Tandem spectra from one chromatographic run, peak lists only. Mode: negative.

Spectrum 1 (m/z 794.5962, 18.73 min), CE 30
97.066	3%
100.933	100%
101.024	2%
101.934	4%
129.020	3%
129.056	7%
158.975	65%
159.067	3%
159.977	3%
664.629	5%

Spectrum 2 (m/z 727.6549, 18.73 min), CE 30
253.218	8%
381.371	5%
424.414	9%
425.419	12%
436.416	6%
437.421	9%
631.624	5%
665.632	6%
666.634	19%
667.639	100%

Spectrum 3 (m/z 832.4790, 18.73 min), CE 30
97.896	60%
136.935	62%
313.221	58%
759.868	71%
773.562	100%

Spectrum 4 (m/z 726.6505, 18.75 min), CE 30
253.218	8%
381.377	5%
382.378	6%
424.416	10%
425.419	14%
436.414	6%
437.420	12%
666.635	17%
667.640	100%
668.640	5%

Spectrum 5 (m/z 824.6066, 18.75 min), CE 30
97.066	5%
100.934	100%
115.921	3%
158.975	69%
159.066	5%
159.977	2%

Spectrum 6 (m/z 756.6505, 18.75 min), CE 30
121.029	50%
281.248	3%
382.372	3%
383.353	11%
411.386	6%
426.394	7%
438.395	5%
454.428	4%
696.651	100%
697.655	15%

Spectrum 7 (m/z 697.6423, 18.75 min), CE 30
383.354	48%
384.356	55%
411.387	26%
412.388	32%
426.397	27%
427.398	35%
439.398	36%
455.431	24%
636.621	26%
637.624	100%

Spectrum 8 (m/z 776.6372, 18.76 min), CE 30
141.017	100%
156.169	11%
449.924	12%
669.517	11%
716.595	28%

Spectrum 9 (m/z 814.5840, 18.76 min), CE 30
140.012	3%
148.952	32%
267.233	28%
281.251	3%
295.264	100%
295.307	4%
296.267	4%
339.326	32%
367.360	10%
536.372	3%

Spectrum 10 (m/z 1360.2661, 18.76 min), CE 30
258.963	12%
603.156	16%
664.626	100%
665.627	13%
1041.304	14%

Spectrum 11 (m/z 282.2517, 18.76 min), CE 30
55.049	6%
68.760	6%
95.676	6%
116.777	7%
122.633	6%
201.025	12%
282.252	100%

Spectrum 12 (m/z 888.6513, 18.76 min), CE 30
100.971	18%
141.017	100%
168.044	19%
191.228	16%
217.973	18%
347.411	16%
730.043	17%
814.692	18%
815.697	68%

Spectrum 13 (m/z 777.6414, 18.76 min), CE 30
100.933	7%
112.986	100%
141.017	38%
193.881	7%
378.267	7%
389.256	15%
551.825	9%
696.649	8%

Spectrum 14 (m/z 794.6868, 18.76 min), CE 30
87.103	2%
97.066	4%
100.933	100%
101.024	3%
101.934	6%
129.020	3%
129.056	5%
158.975	66%
159.067	3%
159.977	3%

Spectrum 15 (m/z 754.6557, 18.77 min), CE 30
88.004	51%
89.024	100%
178.127	21%
283.265	41%

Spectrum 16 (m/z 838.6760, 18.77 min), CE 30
127.077	4%
141.017	100%
173.046	48%
175.031	4%
310.886	3%
610.575	4%
696.647	25%

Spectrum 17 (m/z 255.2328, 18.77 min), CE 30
173.045	1%
255.233	100%

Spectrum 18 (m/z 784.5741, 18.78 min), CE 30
84.081	18%
148.940	19%
148.952	100%
350.173	15%

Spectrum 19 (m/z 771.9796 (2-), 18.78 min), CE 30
152.996	21%
179.409	7%
303.233	100%
304.238	20%
305.250	26%
439.228	18%
492.703	8%
696.655	28%
1116.490	7%

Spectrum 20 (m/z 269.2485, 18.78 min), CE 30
75.108	8%
269.249	100%

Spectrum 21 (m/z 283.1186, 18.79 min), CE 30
201.025	100%

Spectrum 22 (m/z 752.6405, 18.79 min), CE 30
87.009	100%
88.004	58%
140.859	42%
313.914	41%

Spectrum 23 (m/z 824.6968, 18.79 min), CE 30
100.934	100%
101.934	3%
127.002	5%
158.975	64%
159.066	6%
178.807	3%
227.747	3%
307.263	3%

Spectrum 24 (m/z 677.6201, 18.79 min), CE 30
71.209	76%
73.839	74%
83.439	80%
87.737	73%
95.688	77%
100.934	100%
180.934	84%
191.313	83%
216.852	95%

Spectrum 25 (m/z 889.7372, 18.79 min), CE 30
168.043	19%
210.936	7%
249.228	9%
301.218	19%
409.405	14%
431.657	8%
622.508	9%
815.697	100%

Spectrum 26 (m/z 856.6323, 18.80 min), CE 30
97.066	4%
100.934	100%
101.934	4%
158.975	73%
159.066	4%
159.977	3%

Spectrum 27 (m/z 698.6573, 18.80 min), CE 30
366.382	4%
384.358	6%
411.390	4%
412.389	7%
413.389	6%
427.399	4%
455.432	4%
456.435	4%
468.435	4%
698.658	100%

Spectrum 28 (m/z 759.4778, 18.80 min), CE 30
152.996	21%
277.217	21%
279.233	26%
303.233	84%
304.238	9%
305.249	18%
439.227	8%
697.654	12%
698.658	100%
699.660	33%

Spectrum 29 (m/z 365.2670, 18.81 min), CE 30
59.014	22%
121.030	11%
238.160	10%
283.264	100%

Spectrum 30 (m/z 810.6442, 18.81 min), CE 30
112.985	100%
145.050	10%
211.205	4%
247.801	4%
277.891	4%
298.157	4%
552.190	4%
671.833	4%

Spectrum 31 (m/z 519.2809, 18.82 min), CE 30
59.014	100%
62.289	34%
70.742	38%
88.185	38%
132.592	37%
216.593	36%

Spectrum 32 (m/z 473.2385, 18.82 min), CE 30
59.014	100%
65.004	23%
87.009	40%
143.072	32%

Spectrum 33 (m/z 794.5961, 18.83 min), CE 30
84.311	18%
93.808	24%
100.934	100%
158.976	69%
421.562	20%

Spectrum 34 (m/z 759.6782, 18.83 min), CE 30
152.996	23%
277.217	20%
278.220	5%
279.233	31%
303.233	100%
304.234	17%
305.248	25%
306.252	6%
439.229	9%
699.660	17%

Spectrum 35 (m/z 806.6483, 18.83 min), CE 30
92.044	29%
119.919	28%
141.017	100%
192.107	27%
267.840	31%
301.315	29%
481.830	28%
632.374	34%
661.844	30%

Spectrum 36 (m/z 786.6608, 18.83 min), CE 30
121.030	100%
242.017	35%
592.387	44%
622.595	37%
664.626	94%

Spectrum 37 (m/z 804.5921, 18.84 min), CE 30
244.061	11%
312.124	11%
321.668	4%
502.224	4%
612.850	4%
789.570	14%
804.592	100%

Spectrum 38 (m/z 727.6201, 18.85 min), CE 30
121.030	80%
147.010	31%
281.249	49%
480.804	27%
667.644	100%
670.331	30%

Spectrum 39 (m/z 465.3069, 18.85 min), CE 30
59.014	100%
405.287	32%

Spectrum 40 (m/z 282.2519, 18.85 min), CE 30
52.315	6%
53.144	5%
61.014	6%
201.026	8%
218.659	5%
282.251	100%

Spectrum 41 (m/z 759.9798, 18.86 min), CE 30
152.996	31%
275.203	7%
277.216	23%
279.233	29%
303.233	100%
304.236	22%
305.249	44%
306.253	9%
439.227	11%
699.667	6%

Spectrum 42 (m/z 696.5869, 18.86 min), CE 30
253.218	11%
365.379	15%
383.354	22%
392.389	18%
411.384	44%
426.398	18%
438.398	11%
454.426	26%
466.425	20%
636.630	100%

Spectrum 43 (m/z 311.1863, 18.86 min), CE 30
55.948	36%
134.085	34%
154.051	33%
223.207	100%
267.200	39%

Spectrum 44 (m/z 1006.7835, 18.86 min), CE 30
149.044	9%
279.233	100%
281.250	41%
283.265	24%
323.847	9%
570.534	9%
697.609	12%
842.619	10%
863.457	9%
1006.776	60%

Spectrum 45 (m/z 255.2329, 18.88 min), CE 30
173.045	1%
255.233	100%

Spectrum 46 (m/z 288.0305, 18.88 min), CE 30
59.014	100%
185.962	6%
203.973	11%
227.973	15%
228.980	5%

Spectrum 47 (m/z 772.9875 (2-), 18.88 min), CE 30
152.996	17%
303.233	100%
304.236	22%
305.248	43%
306.252	8%
439.225	13%
440.229	3%
441.238	5%

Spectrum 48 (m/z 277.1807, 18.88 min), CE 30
59.014	35%
119.861	24%
217.109	25%
277.183	100%

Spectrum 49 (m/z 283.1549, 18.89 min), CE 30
201.025	100%

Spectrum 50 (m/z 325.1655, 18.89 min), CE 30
263.113	100%

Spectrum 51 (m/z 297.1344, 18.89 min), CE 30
87.009	100%
117.100	76%
192.870	78%

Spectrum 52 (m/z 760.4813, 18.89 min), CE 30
121.029	17%
152.996	26%
275.204	12%
277.218	15%
279.235	32%
303.233	100%
304.237	27%
305.248	42%
306.253	16%
439.233	12%

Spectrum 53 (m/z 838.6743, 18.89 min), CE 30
100.340	92%
170.151	88%
197.114	100%
639.808	90%

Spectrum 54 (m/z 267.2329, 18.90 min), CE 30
200.859	6%
267.233	100%

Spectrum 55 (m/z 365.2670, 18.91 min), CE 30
61.988	11%
233.971	9%
283.263	100%
365.267	11%

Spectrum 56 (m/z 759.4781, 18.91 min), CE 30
121.030	31%
148.174	6%
152.996	20%
277.219	24%
279.234	32%
303.233	100%
304.237	13%
305.249	28%
439.223	8%
698.663	9%

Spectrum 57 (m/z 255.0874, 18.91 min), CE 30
87.008	100%

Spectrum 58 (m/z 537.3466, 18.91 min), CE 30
58.909	25%
59.014	100%
61.988	32%
150.136	23%

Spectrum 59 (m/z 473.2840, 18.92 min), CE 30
59.014	28%
61.988	8%
77.012	6%
413.169	6%
473.281	100%

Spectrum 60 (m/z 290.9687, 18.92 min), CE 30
59.014	20%
61.988	100%
104.371	8%
163.864	7%
219.293	7%

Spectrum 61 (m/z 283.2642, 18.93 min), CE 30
201.025	1%
283.264	100%

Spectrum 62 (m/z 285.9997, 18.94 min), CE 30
59.014	100%
170.111	16%

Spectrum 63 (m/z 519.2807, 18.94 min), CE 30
59.014	100%
97.066	92%
253.061	55%
299.830	49%
474.033	53%

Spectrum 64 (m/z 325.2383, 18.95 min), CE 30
70.009	58%
314.665	60%
325.237	100%

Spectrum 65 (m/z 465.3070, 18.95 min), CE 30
59.014	100%
121.028	9%
191.993	8%
405.286	40%

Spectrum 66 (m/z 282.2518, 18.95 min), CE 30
62.066	6%
161.170	6%
201.026	8%
282.252	100%

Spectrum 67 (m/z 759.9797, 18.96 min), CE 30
152.996	32%
184.845	10%
277.218	26%
279.234	25%
303.233	100%
304.238	18%
305.250	35%
320.106	10%
577.798	10%
654.455	11%

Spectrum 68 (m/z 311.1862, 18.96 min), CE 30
223.207	100%

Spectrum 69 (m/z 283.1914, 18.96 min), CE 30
201.026	100%

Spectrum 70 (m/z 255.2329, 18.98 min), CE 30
173.046	1%
255.233	100%

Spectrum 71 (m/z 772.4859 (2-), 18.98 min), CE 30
152.996	14%
303.233	100%
304.236	15%
305.248	39%
306.252	4%
439.226	13%
440.231	4%
441.242	5%

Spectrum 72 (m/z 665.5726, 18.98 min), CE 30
91.244	96%
109.169	100%

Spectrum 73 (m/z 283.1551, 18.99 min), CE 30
59.014	100%

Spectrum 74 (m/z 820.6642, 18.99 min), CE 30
141.017	100%
157.905	5%
184.022	5%
184.870	5%
212.047	5%
241.030	5%

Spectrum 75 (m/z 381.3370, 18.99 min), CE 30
51.901	18%
52.018	29%
55.893	20%
59.014	25%
217.004	47%
267.094	23%
381.335	100%

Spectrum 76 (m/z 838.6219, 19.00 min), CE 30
100.933	100%
158.975	67%
159.066	6%
159.977	4%
528.126	4%

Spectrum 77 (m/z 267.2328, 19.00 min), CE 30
201.126	5%
267.233	100%

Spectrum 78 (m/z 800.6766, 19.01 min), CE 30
121.029	100%
184.019	8%
208.104	6%
678.639	66%
679.647	12%

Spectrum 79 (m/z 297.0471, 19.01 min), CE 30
59.014	45%
65.927	50%
215.093	45%
297.048	100%

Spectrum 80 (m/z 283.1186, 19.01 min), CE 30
201.026	100%

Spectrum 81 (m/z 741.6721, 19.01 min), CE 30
152.995	6%
253.217	8%
395.391	6%
438.425	6%
439.433	9%
450.431	4%
451.434	8%
680.646	9%
681.657	100%
682.662	5%

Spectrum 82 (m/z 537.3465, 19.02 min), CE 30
59.014	100%
186.958	38%
357.302	42%
477.326	50%

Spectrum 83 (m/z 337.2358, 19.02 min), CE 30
59.014	23%
66.071	19%
169.951	21%
255.204	21%
255.232	100%

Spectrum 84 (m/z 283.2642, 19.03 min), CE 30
201.026	1%
283.264	100%

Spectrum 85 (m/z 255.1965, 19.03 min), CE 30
172.958	9%
255.198	100%

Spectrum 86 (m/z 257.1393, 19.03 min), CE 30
59.014	58%
87.009	64%
97.066	35%
238.855	31%
257.141	100%

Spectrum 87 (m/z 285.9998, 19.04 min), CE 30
59.014	100%
72.996	18%
106.079	18%

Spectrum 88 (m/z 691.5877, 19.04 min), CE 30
82.583	77%
269.612	87%
456.790	100%

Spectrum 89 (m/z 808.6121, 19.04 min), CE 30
100.934	100%
149.993	49%
158.976	49%
312.341	44%

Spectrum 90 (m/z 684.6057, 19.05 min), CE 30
72.933	100%
85.387	80%
462.183	95%

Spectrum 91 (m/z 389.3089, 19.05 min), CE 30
59.014	100%
369.284	3%

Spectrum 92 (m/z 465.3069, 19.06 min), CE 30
59.014	100%
61.988	16%
405.286	35%

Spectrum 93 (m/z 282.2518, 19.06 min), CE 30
129.060	7%
201.025	10%
249.845	7%
282.251	100%

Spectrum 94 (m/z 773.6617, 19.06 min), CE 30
152.996	26%
303.233	100%
303.276	8%
304.236	45%
305.248	50%
306.254	19%
337.275	5%
439.225	10%
440.231	5%
713.674	14%

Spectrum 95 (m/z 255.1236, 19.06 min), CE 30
173.044	94%
255.125	100%

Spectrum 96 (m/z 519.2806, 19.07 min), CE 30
59.014	57%
112.986	100%
385.696	45%
461.557	49%

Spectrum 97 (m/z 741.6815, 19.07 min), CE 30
189.059	23%
681.652	100%

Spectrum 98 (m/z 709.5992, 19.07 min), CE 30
241.214	14%
379.394	18%
406.405	14%
407.408	14%
425.402	39%
468.442	23%
480.443	23%
537.084	12%
649.638	100%
650.622	19%

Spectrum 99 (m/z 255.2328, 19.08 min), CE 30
172.958	1%
173.046	1%
255.233	100%

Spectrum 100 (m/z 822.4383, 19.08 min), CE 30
87.164	89%
92.365	85%
152.822	83%
200.477	87%
466.215	100%

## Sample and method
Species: Caenorhabditis elegans
Acquired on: Thermo Orbitrap ID-X Tribrid
Study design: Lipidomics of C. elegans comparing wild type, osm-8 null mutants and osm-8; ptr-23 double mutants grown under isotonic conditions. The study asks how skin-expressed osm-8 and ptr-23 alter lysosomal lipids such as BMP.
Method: negative mode lipidomics, C18
Genotype: wild type
Material: whole worms (day 1 adults)
Time: day 1 adult
Medium: NGM plates with OP50, 51 mM NaCl
Data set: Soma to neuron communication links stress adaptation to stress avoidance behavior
